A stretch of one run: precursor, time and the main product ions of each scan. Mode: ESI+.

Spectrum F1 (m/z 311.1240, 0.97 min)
dominant (>60%)	311.125
major (25-60%)	293.112
minor (5-25%)	275.102
trace (<5%)	231.112 247.106 249.086 249.122 251.104 265.083 265.118 266.103 267.136 293.080 294.099

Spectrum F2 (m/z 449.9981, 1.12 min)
dominant (>60%)	265.040
major (25-60%)	221.050
minor (5-25%)	59.060 264.031 449.998
trace (<5%)	171.075 188.070 193.055 194.025 220.043 404.099 432.093 432.142

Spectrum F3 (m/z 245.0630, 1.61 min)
dominant (>60%)	245.062
trace (<5%)	70.065 126.011 140.106 157.101 171.080 185.095 187.057 189.090 199.074 199.111 217.084 217.101 217.121 227.069 227.105 227.140

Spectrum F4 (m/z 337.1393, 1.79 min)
dominant (>60%)	337.140
minor (5-25%)	319.129
trace (<5%)	273.124 274.109 275.104 275.138 277.118 291.105 291.131 292.120 293.114 293.149 301.117 302.102 305.116 319.093 319.166 320.109

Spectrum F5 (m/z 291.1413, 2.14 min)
dominant (>60%)	291.137
minor (5-25%)	273.123
trace (<5%)	201.090 229.134 231.113 245.092 245.128 246.112 247.107 247.143 249.087 249.184 255.076 263.107 263.140 273.050 273.087 274.108

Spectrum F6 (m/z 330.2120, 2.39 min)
dominant (>60%)	270.170
major (25-60%)	248.091 266.101 284.091 294.095 302.105 312.107 312.142 312.179
minor (5-25%)	87.044 239.092 258.113 270.132 284.112 285.122 298.089 302.140 313.122

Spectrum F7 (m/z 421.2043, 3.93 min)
dominant (>60%)	421.199
minor (5-25%)	421.239

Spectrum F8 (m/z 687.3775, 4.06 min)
dominant (>60%)	687.374

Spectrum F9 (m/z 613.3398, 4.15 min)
dominant (>60%)	613.338

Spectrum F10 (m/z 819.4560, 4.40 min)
dominant (>60%)	819.453
trace (<5%)	819.645

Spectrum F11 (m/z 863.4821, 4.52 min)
dominant (>60%)	863.479
trace (<5%)	395.038

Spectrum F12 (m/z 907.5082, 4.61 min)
dominant (>60%)	907.505
trace (<5%)	907.657 907.728

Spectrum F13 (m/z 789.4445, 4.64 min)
dominant (>60%)	789.442

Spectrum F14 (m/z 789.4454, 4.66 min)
dominant (>60%)	789.443
trace (<5%)	789.566 789.624

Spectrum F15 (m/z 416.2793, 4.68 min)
dominant (>60%)	398.268 416.281
major (25-60%)	274.216
minor (5-25%)	89.059 190.159 380.257
trace (<5%)	117.054 133.086 138.127 177.151 178.158 188.143 218.190 246.221 259.131 354.277 370.273 399.270

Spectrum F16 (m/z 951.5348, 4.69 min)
dominant (>60%)	951.530
trace (<5%)	951.693 951.770

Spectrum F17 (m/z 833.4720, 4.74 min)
dominant (>60%)	833.469
trace (<5%)	833.604 833.666

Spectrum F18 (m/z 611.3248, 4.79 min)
dominant (>60%)	611.323

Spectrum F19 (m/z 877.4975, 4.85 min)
dominant (>60%)	877.495
trace (<5%)	877.707

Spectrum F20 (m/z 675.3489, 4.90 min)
dominant (>60%)	675.347
major (25-60%)	176.106
minor (5-25%)	601.346 602.350
trace (<5%)	177.112 206.117 216.101 234.111 235.116 393.209 437.236

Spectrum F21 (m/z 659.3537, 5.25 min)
dominant (>60%)	659.352
major (25-60%)	176.106
minor (5-25%)	585.351 586.354
trace (<5%)	117.054 177.110 206.117 216.103 234.111 587.359

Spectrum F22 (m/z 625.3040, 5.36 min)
dominant (>60%)	625.295
trace (<5%)	89.060 133.086 261.130 305.156 349.182 367.116 453.150 522.678

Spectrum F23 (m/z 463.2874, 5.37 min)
dominant (>60%)	463.288
trace (<5%)	104.106

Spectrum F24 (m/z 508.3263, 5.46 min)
dominant (>60%)	490.315 508.329
minor (5-25%)	110.096 434.325 472.305
trace (<5%)	89.059 416.315

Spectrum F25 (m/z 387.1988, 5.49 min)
dominant (>60%)	341.173 369.167
major (25-60%)	281.155 295.134 295.169 299.162 313.143 323.125 323.162 327.123 327.157 341.136 343.149 351.156 369.131
minor (5-25%)	309.146 341.209 369.204

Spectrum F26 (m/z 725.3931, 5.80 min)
dominant (>60%)	725.390
trace (<5%)	393.207

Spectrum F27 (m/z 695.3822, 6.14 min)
dominant (>60%)	695.381

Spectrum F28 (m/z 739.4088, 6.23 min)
dominant (>60%)	739.406
trace (<5%)	739.517 739.570

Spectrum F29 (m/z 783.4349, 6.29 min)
dominant (>60%)	783.432
trace (<5%)	783.554 783.611

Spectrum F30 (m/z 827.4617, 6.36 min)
dominant (>60%)	827.458
trace (<5%)	827.653

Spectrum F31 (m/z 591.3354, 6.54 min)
dominant (>60%)	591.334

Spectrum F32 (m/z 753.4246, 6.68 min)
dominant (>60%)	753.422

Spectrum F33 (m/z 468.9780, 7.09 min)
dominant (>60%)	468.977
minor (5-25%)	169.013 174.067
trace (<5%)	171.137 175.075 186.015 300.971 324.062 326.951 342.072

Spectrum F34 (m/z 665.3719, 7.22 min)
dominant (>60%)	665.370

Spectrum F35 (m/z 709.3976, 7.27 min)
dominant (>60%)	709.396

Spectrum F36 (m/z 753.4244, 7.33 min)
dominant (>60%)	753.421
trace (<5%)	753.590

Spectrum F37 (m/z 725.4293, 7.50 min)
dominant (>60%)	725.426

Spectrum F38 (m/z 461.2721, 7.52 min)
dominant (>60%)	461.270
minor (5-25%)	460.258

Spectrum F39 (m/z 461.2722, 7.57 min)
dominant (>60%)	461.270
minor (5-25%)	460.298
trace (<5%)	461.223

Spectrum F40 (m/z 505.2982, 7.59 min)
dominant (>60%)	505.295
major (25-60%)	504.283

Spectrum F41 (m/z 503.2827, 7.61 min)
dominant (>60%)	56.036

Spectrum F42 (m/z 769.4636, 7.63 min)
dominant (>60%)	769.461
major (25-60%)	709.439
minor (5-25%)	691.427
trace (<5%)	102.878 121.993 173.075 184.072 235.915 260.755 272.803 307.819 422.240 559.589 613.795 655.728 682.221 710.438 751.439

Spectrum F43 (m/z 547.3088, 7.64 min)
dominant (>60%)	547.306

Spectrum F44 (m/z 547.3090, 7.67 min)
dominant (>60%)	331.174

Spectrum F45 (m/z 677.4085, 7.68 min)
dominant (>60%)	677.406
trace (<5%)	481.261

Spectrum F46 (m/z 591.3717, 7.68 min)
dominant (>60%)	591.332

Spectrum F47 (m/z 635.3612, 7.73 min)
dominant (>60%)	635.359

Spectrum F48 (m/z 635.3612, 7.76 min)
dominant (>60%)	635.395

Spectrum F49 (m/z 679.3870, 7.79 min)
dominant (>60%)	679.385
trace (<5%)	463.248

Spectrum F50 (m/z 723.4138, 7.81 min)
dominant (>60%)	723.411
trace (<5%)	507.278

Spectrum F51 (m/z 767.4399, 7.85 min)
dominant (>60%)	767.437
trace (<5%)	551.303

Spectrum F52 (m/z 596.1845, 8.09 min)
dominant (>60%)	309.241
major (25-60%)	184.072
minor (5-25%)	127.111 155.010 210.107 217.195 235.206 305.896 327.251 587.728

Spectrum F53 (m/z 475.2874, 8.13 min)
dominant (>60%)	475.284
trace (<5%)	331.171

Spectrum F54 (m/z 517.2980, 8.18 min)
dominant (>60%)	517.296
trace (<5%)	375.198

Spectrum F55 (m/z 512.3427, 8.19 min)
dominant (>60%)	257.174
minor (5-25%)	55.065 68.000 77.001 83.035 86.068 133.027 141.948 338.819 340.157 350.208 425.167 447.335 494.337 503.996

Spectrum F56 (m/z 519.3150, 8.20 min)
dominant (>60%)	519.312
trace (<5%)	375.198

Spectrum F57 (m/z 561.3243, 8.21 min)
dominant (>60%)	561.322

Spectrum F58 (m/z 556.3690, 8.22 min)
dominant (>60%)	257.174
minor (5-25%)	89.098 117.030 123.918 169.047 236.850 309.337 336.700 502.406 512.414 520.707

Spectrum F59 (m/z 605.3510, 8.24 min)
dominant (>60%)	605.348

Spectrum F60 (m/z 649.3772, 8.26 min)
dominant (>60%)	649.374

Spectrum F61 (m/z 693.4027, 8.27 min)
dominant (>60%)	693.400
trace (<5%)	693.549

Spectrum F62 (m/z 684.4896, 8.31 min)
dominant (>60%)	323.257
minor (5-25%)	61.990 75.892 84.970 133.086 146.065 184.072 197.069 208.842 313.178 376.166 400.113 460.075 471.963 544.659 568.661

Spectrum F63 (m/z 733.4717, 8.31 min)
dominant (>60%)	733.468

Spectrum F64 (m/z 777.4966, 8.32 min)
dominant (>60%)	777.494
trace (<5%)	171.137 184.072

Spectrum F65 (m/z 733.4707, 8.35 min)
dominant (>60%)	733.468
trace (<5%)	733.631

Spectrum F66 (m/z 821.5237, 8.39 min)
dominant (>60%)	821.520
trace (<5%)	139.112 184.072 211.096 409.926 662.174 665.119 701.518

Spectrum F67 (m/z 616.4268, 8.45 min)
dominant (>60%)	227.163
major (25-60%)	236.148 470.345 488.356
minor (5-25%)	104.106 185.152 241.178 557.155
trace (<5%)	82.945 121.082 132.101 165.126 185.022 260.101 328.719 452.333 528.466 555.241

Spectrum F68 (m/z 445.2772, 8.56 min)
dominant (>60%)	445.276
trace (<5%)	236.149

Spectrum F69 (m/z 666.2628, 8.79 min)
dominant (>60%)	184.073
major (25-60%)	104.106
minor (5-25%)	520.337
trace (<5%)	86.096 258.109 538.349

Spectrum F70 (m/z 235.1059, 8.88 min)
dominant (>60%)	235.106
major (25-60%)	151.039
minor (5-25%)	111.053
trace (<5%)	152.042

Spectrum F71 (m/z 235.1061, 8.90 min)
dominant (>60%)	235.105
major (25-60%)	151.039
minor (5-25%)	111.053

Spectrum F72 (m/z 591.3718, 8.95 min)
dominant (>60%)	591.369
trace (<5%)	89.060 133.086 184.073 553.333 555.348

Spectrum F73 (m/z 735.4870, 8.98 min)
dominant (>60%)	735.484
trace (<5%)	156.848

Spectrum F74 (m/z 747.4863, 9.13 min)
dominant (>60%)	747.484
trace (<5%)	713.434

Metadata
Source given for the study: environmental samples
Mass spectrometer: LTQ Orbitrap Elite
Material: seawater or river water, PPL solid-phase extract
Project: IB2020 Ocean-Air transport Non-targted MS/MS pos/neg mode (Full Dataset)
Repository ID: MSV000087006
